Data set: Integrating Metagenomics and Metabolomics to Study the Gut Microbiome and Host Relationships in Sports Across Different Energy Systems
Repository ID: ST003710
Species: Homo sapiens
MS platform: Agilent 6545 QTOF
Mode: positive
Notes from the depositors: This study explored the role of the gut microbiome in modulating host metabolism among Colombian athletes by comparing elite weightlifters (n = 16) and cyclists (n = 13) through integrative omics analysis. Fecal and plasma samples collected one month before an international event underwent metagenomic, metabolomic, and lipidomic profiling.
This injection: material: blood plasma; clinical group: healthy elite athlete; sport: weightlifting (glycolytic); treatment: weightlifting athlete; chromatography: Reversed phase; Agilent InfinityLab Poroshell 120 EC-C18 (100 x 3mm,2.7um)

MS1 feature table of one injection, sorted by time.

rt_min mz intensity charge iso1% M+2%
15.07 83.086 7.8e3 - - -
15.07 406.330 4.6e3 - - -
15.07 463.340 4.0e3 - - -
15.07 491.372 3.9e3 - - -
15.07 151.148 3.6e3 - - -
15.07 579.498 3.5e3 - - -
15.07 363.311 3.3e3 - - -
15.07 475.339 3.2e3 - - -
15.07 531.367 2.9e3 - - -
15.07 517.388 2.9e3 - - -
15.07 147.081 2.5e3 - - -
15.07 599.464 2.5e3 - - -
15.07 601.479 2.1e3 - - -
15.07 118.967 2.0e3 - - -
15.07 177.112 1.7e3 - - -
15.07 277.217 1.6e3 - - -
15.07 735.604 1.5e3 - - -
15.07 149.046 1.5e3 - - -
15.07 55.055 1.4e3 - - -
15.07 573.449 1.4e3 - - -
15.09 97.101 8.0e3 - - -
15.09 535.399 7.9e3 - - -
15.09 71.086 6.1e3 - - -
15.09 221.227 5.6e3 - - -
15.09 489.356 5.4e3 1 31 -
15.09 81.070 5.2e3 - - -
15.09 137.132 4.4e3 - - -
15.09 507.366 4.4e3 - - -
15.09 111.117 4.3e3 - - -
15.09 69.070 4.3e3 - - -
15.09 433.210 4.3e3 - - -
15.09 519.405 4.2e3 1 42 -
15.09 125.133 4.1e3 - - -
15.09 85.101 4.0e3 - - -
15.09 487.340 3.6e3 - - -
15.09 441.298 3.2e3 - - -
15.09 541.388 3.1e3 - - -
15.09 578.418 2.8e3 - - -
15.09 633.470 2.0e3 - - -
15.09 485.324 1.9e3 - - -
15.09 545.390 1.7e3 - - -
15.09 629.503 1.6e3 - - -
15.09 899.500 1.3e3 - - -
15.09 589.444 1.3e3 - - -
15.10 354.337 7.1e3 - - -
15.10 279.232 5.6e3 - - -
15.10 533.382 5.5e3 - - -
15.10 447.346 3.9e3 - - -
15.10 319.298 2.8e3 - - -
15.10 475.378 2.8e3 - - -
15.10 297.243 2.7e3 - - -
15.10 337.311 2.4e3 - - -
15.10 395.362 2.3e3 - - -
15.10 477.357 2.2e3 - - -
15.10 664.457 1.8e3 - - -
15.10 553.486 1.6e3 - - -
15.10 419.351 1.6e3 - - -
15.10 327.200 1.3e3 - - -
15.12 281.248 7.5e3 - - -
15.12 776.567 3.2e3 1 37 -
15.12 543.401 2.6e3 - - -
15.12 559.473 2.4e3 - - -
15.12 579.422 2.2e3 - - -
15.12 425.364 2.0e3 - - -
15.12 635.487 1.7e3 - - -
15.12 541.450 1.3e3 - - -
15.14 802.537 7.9e3 1 57 -
15.14 753.585 7.7e3 - - -
15.14 791.577 7.7e3 - - -
15.14 704.524 7.4e3 1 45 -
15.14 263.238 6.6e3 - - -
15.14 814.573 6.2e3 - - -
15.14 419.316 4.8e3 - - -
15.14 449.363 4.8e3 - - -
15.14 584.474 4.7e3 - - -
15.14 798.630 4.4e3 - - -
15.14 778.573 4.3e3 - - -
15.14 835.662 4.0e3 - - -
15.14 833.647 3.7e3 - - -
15.14 741.561 2.8e3 - - -
15.14 776.520 2.8e3 - - -
15.14 849.556 2.7e3 1 77 -
15.14 539.430 2.6e3 - - -
15.14 747.572 2.4e3 - - -
15.14 852.552 2.4e3 - - -
15.14 450.367 2.3e3 - - -
15.14 826.562 2.1e3 - - -
15.14 872.552 2.0e3 - - -
15.14 844.573 2.0e3 - - -
15.14 770.514 1.9e3 - - -
15.14 860.614 1.8e3 - - -
15.14 593.476 1.6e3 - - -
15.14 752.588 1.3e3 - - -
15.15 820.587 7.9e3 - - -
15.15 846.539 6.9e3 1 51 -
15.15 844.526 6.5e3 1 70 -
15.15 741.532 6.5e3 - - -
15.15 820.619 6.5e3 1 54 -
15.15 337.201 4.8e3 - - -
15.15 552.484 3.5e3 - - -
15.15 824.615 3.0e3 - - -
15.15 774.638 2.7e3 - - -
15.15 794.512 2.7e3 - - -
15.15 745.555 2.7e3 - - -
15.15 597.511 2.7e3 - - -
15.15 730.583 2.5e3 - - -
15.15 575.467 2.4e3 - - -
15.15 823.602 1.8e3 - - -
15.15 465.358 1.7e3 - - -
15.15 298.380 1.4e3 - - -
15.15 117.091 1.2e3 - - -
15.17 745.594 8.0e3 - - -
15.17 347.280 3.2e3 - - -
15.17 719.577 2.8e3 - - -
15.17 298.365 2.2e3 - - -
15.17 802.589 2.1e3 - - -
15.17 773.652 2.1e3 - - -
15.17 800.578 2.1e3 - - -
15.17 707.539 2.0e3 - - -
15.17 757.674 1.9e3 - - -
15.17 900.494 1.3e3 - - -
15.17 748.538 1.3e3 - - -
15.17 799.028 1.2e3 - - -
15.18 772.618 6.7e3 - - -
15.18 717.590 5.3e3 - - -
15.18 928.480 3.8e3 1 62 -
15.18 508.458 3.6e3 1 37 -
15.18 748.613 2.2e3 - - -
15.18 84.946 2.1e3 - - -
15.18 420.319 1.5e3 - - -
15.18 615.459 1.5e3 - - -
15.18 721.594 1.3e3 - - -
15.20 743.538 2.4e3 - - -
15.20 536.165 1.9e3 - - -
15.20 129.018 1.8e3 - - -
15.20 746.512 1.7e3 - - -
15.20 304.317 1.6e3 - - -
15.20 818.512 1.5e3 - - -
15.20 738.547 1.3e3 - - -
15.22 716.558 6.1e3 - - -
15.22 775.603 2.7e3 - - -
15.22 755.603 2.3e3 - - -
15.22 865.526 2.2e3 - - -
15.22 878.480 1.4e3 - - -
15.22 888.488 1.4e3 - - -
15.22 59.931 1.3e3 - - -
15.23 825.483 5.9e3 1 56 36
15.23 821.590 4.1e3 - - -
15.23 791.625 2.1e3 - - -
15.23 910.509 1.5e3 - - -
15.23 779.570 1.5e3 - - -
15.25 718.578 4.1e3 - - -
15.25 496.421 4.0e3 - - -
15.25 355.070 2.2e3 - - -
15.25 773.544 2.1e3 - - -
15.27 734.616 3.1e3 - - -
15.27 728.562 2.3e3 - - -
15.27 447.405 2.1e3 - - -
15.27 816.625 2.0e3 - - -
15.27 746.656 1.8e3 - - -
15.27 503.378 1.3e3 - - -
15.28 672.528 6.9e3 1 33 -
15.28 195.123 2.4e3 - - -
15.28 700.527 2.1e3 - - -
15.28 371.245 1.6e3 - - -
15.28 399.250 1.6e3 - - -
15.28 239.150 1.6e3 - - -
15.30 742.537 4.8e3 - - -
15.30 264.269 4.2e3 - - -
15.30 600.482 3.6e3 - - -
15.30 601.486 3.0e3 - - -
15.30 464.432 2.1e3 - - -
15.30 107.086 2.0e3 - - -
15.30 885.499 1.7e3 - - -
15.30 263.238 1.6e3 - - -
15.30 468.388 1.4e3 - - -
15.32 628.501 5.7e3 1 44 -
15.32 151.096 1.7e3 - - -
15.32 256.264 1.6e3 - - -
15.32 352.340 1.5e3 - - -
15.32 270.331 1.3e3 - - -
15.32 419.352 1.3e3 - - -
15.33 805.501 3.0e3 - - -
15.33 455.376 2.4e3 - - -
15.33 107.049 1.9e3 - - -
15.33 380.251 1.8e3 - - -
15.33 656.496 1.4e3 - - -
15.35 262.253 2.5e3 - - -
15.35 730.592 2.2e3 - - -
15.35 809.498 2.1e3 - - -
15.35 825.621 1.4e3 - - -
15.35 846.633 1.3e3 - - -
15.37 584.475 6.5e3 1 34 -
15.37 343.286 1.6e3 - - -
15.37 789.547 1.4e3 - - -
15.37 801.045 1.3e3 - - -
15.38 861.502 4.2e3 - - -
15.38 745.557 2.8e3 - - -
15.38 403.378 2.2e3 - - -
15.38 856.714 1.6e3 - - -
15.40 822.597 2.7e3 - - -
15.40 753.561 2.6e3 - - -
15.40 758.024 2.6e3 - - -
15.40 104.107 2.1e3 - - -
15.40 844.567 1.6e3 - - -
15.40 117.091 1.4e3 - - -
15.40 304.333 1.2e3 - - -
15.42 739.517 4.7e3 - - -
15.42 864.500 2.0e3 - - -
15.42 111.117 1.5e3 - - -
15.42 801.492 1.5e3 - - -
15.42 496.341 1.3e3 - - -
15.43 478.330 4.6e3 - - -
15.43 720.555 2.4e3 1 55 -
15.43 550.630 2.0e3 - - -
15.43 536.406 2.0e3 - - -
15.43 841.481 1.7e3 - - -
15.43 770.016 1.5e3 - - -
15.45 862.499 4.8e3 - - -
15.45 823.470 3.4e3 1 66 -
15.45 402.358 2.1e3 - - -
15.45 855.585 1.7e3 - - -
15.45 776.609 1.5e3 - - -
15.45 771.526 1.4e3 - - -
15.45 788.737 1.3e3 - - -
15.45 833.239 1.3e3 - - -
15.45 98.972 1.2e3 - - -
15.47 496.421 7.6e3 - - -
15.47 899.497 2.8e3 1 59 -
15.47 184.111 2.5e3 - - -
15.47 803.495 2.0e3 - - -
15.47 740.559 2.0e3 - - -
15.47 750.578 1.8e3 - - -
15.47 575.504 1.7e3 - - -
15.48 755.582 1.8e3 - - -
15.48 177.113 1.6e3 - - -
15.48 512.415 1.5e3 - - -
15.48 285.335 1.4e3 - - -
15.48 912.525 1.2e3 - - -
15.48 779.606 1.2e3 - - -
15.50 452.395 6.8e3 1 27 -
15.50 435.368 3.0e3 - - -
15.50 719.584 2.5e3 - - -
15.50 740.548 1.8e3 - - -
15.50 575.468 1.3e3 - - -
15.51 355.070 7.1e3 - - -
15.51 391.343 6.0e3 - - -
15.51 554.176 5.3e3 1 41 -
15.51 775.597 2.9e3 - - -
15.51 720.589 2.5e3 - - -
15.51 816.625 2.2e3 - - -
15.51 225.043 2.2e3 - - -
15.51 256.300 1.5e3 - - -
15.51 887.515 1.5e3 - - -
15.51 753.053 1.5e3 - - -
15.51 746.512 1.4e3 - - -
15.51 103.956 1.3e3 - - -
15.51 502.397 1.3e3 - - -
15.53 820.608 6.1e3 - - -
15.53 347.317 5.0e3 - - -
15.53 539.429 3.6e3 - - -
15.53 493.389 2.3e3 - - -
15.53 762.705 1.7e3 - - -
15.55 538.424 4.9e3 - - -
15.55 736.577 2.4e3 - - -
15.55 771.641 2.3e3 - - -
15.55 800.577 1.7e3 - - -
15.56 468.421 4.3e3 - - -
15.56 469.422 2.4e3 - - -
15.56 133.101 2.0e3 - - -
15.56 909.504 1.8e3 - - -
15.56 163.148 1.7e3 - - -
15.56 771.030 1.6e3 - - -
15.56 818.657 1.5e3 - - -
15.56 725.675 1.4e3 - - -
15.58 798.612 5.5e3 - - -
15.58 501.394 2.0e3 - - -
15.58 860.547 2.0e3 - - -
15.58 826.542 1.5e3 - - -
15.58 821.021 1.3e3 - - -
15.58 499.403 1.2e3 - - -
15.60 372.103 6.8e3 - - -
15.60 373.100 3.7e3 - - -
15.60 562.422 1.7e3 - - -
15.60 441.321 1.6e3 - - -
15.60 750.613 1.5e3 - - -
15.61 813.547 2.3e3 - - -
15.61 705.527 2.1e3 - - -
15.61 123.117 1.7e3 - - -
15.61 921.470 1.4e3 - - -
15.63 447.346 3.0e3 - - -
15.63 776.575 2.0e3 - - -
15.63 119.085 1.9e3 - - -
15.63 479.334 1.7e3 - - -
15.63 962.424 1.6e3 - - -
15.63 740.568 1.5e3 - - -
15.63 716.523 1.5e3 - - -
15.65 59.049 3.0e3 - - -
15.65 800.671 2.8e3 - - -
15.65 747.572 2.7e3 - - -
15.65 420.320 2.0e3 - - -
15.65 801.541 1.5e3 - - -
15.65 721.556 1.3e3 - - -
15.65 393.321 1.3e3 - - -
15.66 125.000 5.9e3 - - -
15.66 184.087 4.9e3 - - -
15.66 865.514 1.5e3 - - -
15.66 813.040 1.4e3 - - -
15.68 828.608 3.8e3 - - -
15.68 960.421 2.1e3 - - -
15.68 720.588 2.0e3 - - -
15.68 878.486 1.8e3 - - -
15.68 757.673 1.7e3 - - -
15.68 850.627 1.7e3 - - -
15.68 441.300 1.5e3 - - -
15.70 863.501 2.3e3 - - -
15.70 62.929 2.2e3 - - -
15.70 458.348 2.1e3 - - -
15.70 212.238 2.0e3 - - -
15.70 336.327 1.8e3 - - -
15.70 800.035 1.7e3 - - -
15.70 825.614 1.4e3 - - -
15.70 817.621 1.3e3 - - -
15.71 830.614 2.1e3 - - -
15.71 536.165 1.4e3 - - -
15.71 677.549 1.3e3 - - -
15.73 564.440 4.3e3 1 53 -
15.73 789.536 1.2e3 - - -
15.75 789.666 2.5e3 - - -
15.75 836.668 2.2e3 - - -
15.75 753.572 2.0e3 - - -
15.75 731.682 1.9e3 - - -
15.75 801.040 1.9e3 - - -
15.75 852.464 1.4e3 - - -
15.75 801.615 1.3e3 - - -
15.76 864.506 2.4e3 - - -
15.76 619.492 2.4e3 - - -
15.76 352.340 1.9e3 - - -
15.76 745.651 1.6e3 - - -
15.76 631.483 1.4e3 - - -
15.76 608.464 1.3e3 - - -
15.76 949.470 1.2e3 - - -
15.78 430.383 6.6e3 1 46 -
15.78 767.536 3.2e3 - - -
15.78 77.039 1.4e3 - - -
15.78 776.608 1.4e3 - - -
15.78 122.054 1.3e3 - - -
15.80 787.532 5.6e3 - - -
15.80 700.574 1.5e3 - - -
15.80 826.553 1.4e3 - - -
15.80 524.372 1.3e3 - - -
15.80 837.495 1.3e3 - - -
15.81 415.358 7.6e3 - - -
15.81 451.379 4.3e3 - - -
15.81 291.232 4.1e3 - - -
15.81 95.086 2.7e3 - - -
15.81 881.535 1.6e3 - - -
15.81 770.525 1.5e3 - - -
15.81 825.651 1.3e3 - - -
15.83 379.285 5.8e3 - - -
15.83 405.373 4.7e3 - - -
15.83 540.442 1.9e3 - - -
15.83 722.555 1.7e3 - - -
15.83 719.594 1.5e3 - - -
15.85 720.589 2.7e3 1 60 -
15.85 789.035 2.1e3 - - -
15.85 813.551 1.8e3 - - -
15.85 279.094 1.6e3 - - -
15.86 753.561 2.4e3 - - -
15.86 254.249 2.3e3 - - -
15.88 391.358 3.3e3 - - -
15.88 114.091 3.2e3 - - -
15.88 268.264 2.4e3 - - -
15.88 282.279 2.4e3 - - -
15.88 198.185 2.3e3 - - -
15.88 799.634 2.0e3 - - -
15.88 743.539 1.9e3 - - -
15.88 816.697 1.7e3 - - -
15.88 628.510 1.4e3 - - -
15.89 185.077 4.1e3 - - -
15.89 80.940 2.8e3 - - -
15.89 719.576 2.6e3 - - -
15.89 753.525 2.5e3 - - -
15.89 813.735 2.0e3 - - -
15.89 719.537 1.9e3 - - -
15.89 776.564 1.9e3 1 72 -
15.89 755.588 1.8e3 - - -
15.89 559.474 1.6e3 - - -
15.89 744.677 1.5e3 - - -
15.89 304.333 1.4e3 - - -
15.91 313.168 7.5e3 - - -
15.91 395.221 5.9e3 - - -
15.91 740.523 4.1e3 - - -
15.91 849.552 3.6e3 1 60 -
15.91 429.374 3.5e3 - - -
15.91 1070.730 3.3e3 - - -
15.91 816.624 3.2e3 1 69 -
15.91 420.319 3.2e3 - - -
15.91 765.563 2.9e3 - - -
15.91 315.163 2.7e3 - - -
